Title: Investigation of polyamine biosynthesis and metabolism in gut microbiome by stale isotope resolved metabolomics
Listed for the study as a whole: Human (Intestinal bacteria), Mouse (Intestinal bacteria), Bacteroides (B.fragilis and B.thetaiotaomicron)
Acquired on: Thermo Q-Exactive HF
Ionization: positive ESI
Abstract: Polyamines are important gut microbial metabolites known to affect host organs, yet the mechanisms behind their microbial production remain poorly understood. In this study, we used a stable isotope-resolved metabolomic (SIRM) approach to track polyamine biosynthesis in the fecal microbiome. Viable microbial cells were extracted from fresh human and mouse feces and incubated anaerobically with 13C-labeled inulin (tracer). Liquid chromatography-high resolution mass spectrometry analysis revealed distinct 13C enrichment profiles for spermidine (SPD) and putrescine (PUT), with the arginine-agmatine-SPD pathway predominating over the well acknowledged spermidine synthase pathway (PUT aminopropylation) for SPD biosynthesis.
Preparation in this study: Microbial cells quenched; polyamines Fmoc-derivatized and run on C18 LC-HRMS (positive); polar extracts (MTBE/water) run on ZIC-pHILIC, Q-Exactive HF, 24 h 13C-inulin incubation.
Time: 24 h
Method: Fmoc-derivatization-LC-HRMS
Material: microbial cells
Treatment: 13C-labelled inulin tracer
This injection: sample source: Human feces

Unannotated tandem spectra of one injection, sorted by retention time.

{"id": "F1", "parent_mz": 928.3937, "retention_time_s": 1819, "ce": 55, "mz": [147.8382, 180.0772, 407.0987, 396.4091], "intensity": [100, 83, 78, 71]}

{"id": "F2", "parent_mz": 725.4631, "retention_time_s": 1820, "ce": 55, "mz": [102.4037, 54.7926, 503.4624, 74.7001, 80.3990], "intensity": [100, 96, 89, 79, 78]}

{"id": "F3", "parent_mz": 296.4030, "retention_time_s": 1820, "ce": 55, "mz": [187.1740, 200.7526, 112.4736, 82.7358, 97.3494, 54.0450, 54.3762, 77.4699], "intensity": [100, 98, 91, 87, 85, 78, 75, 70]}

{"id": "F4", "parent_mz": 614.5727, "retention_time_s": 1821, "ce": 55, "mz": [258.7500, 139.2611, 86.1604, 143.2597, 147.3204, 65.6986], "intensity": [100, 98, 95, 88, 83, 79]}

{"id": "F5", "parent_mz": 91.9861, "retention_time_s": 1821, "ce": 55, "mz": [62.9856, 60.5052], "intensity": [100, 84]}

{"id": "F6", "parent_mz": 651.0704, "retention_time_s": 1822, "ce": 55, "mz": [494.3734, 283.0387, 436.1128, 78.9953], "intensity": [100, 95, 95, 94]}

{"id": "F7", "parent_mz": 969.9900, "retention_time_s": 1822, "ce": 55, "mz": [251.9921, 116.9094, 706.6017, 309.8642, 360.0982], "intensity": [100, 100, 91, 84, 82]}

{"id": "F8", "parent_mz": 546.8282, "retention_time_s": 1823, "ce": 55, "mz": [269.8383, 104.4407, 182.3638, 58.3474, 84.7179, 218.4268, 56.7511, 129.6018, 83.5444, 94.7847, 88.3772], "intensity": [100, 95, 94, 92, 90, 87, 85, 83, 82, 78, 78]}

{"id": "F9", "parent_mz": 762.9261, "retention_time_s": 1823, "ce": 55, "mz": [559.9471, 74.9294, 225.9240, 362.1757], "intensity": [100, 82, 72, 69]}

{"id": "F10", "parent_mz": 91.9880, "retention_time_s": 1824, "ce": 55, "mz": [65.0750, 53.3004, 66.6275, 65.2603], "intensity": [100, 79, 78, 75]}

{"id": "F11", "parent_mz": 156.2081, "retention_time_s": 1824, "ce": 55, "mz": [116.6095, 104.8837, 99.6271, 50.5251, 56.3764], "intensity": [100, 100, 96, 82, 78]}

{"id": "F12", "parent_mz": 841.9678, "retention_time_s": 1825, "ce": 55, "mz": [561.8510, 764.7333, 174.8930, 464.9065, 395.2794, 166.2097, 60.9924, 61.9588], "intensity": [100, 99, 96, 92, 88, 83, 71, 71]}
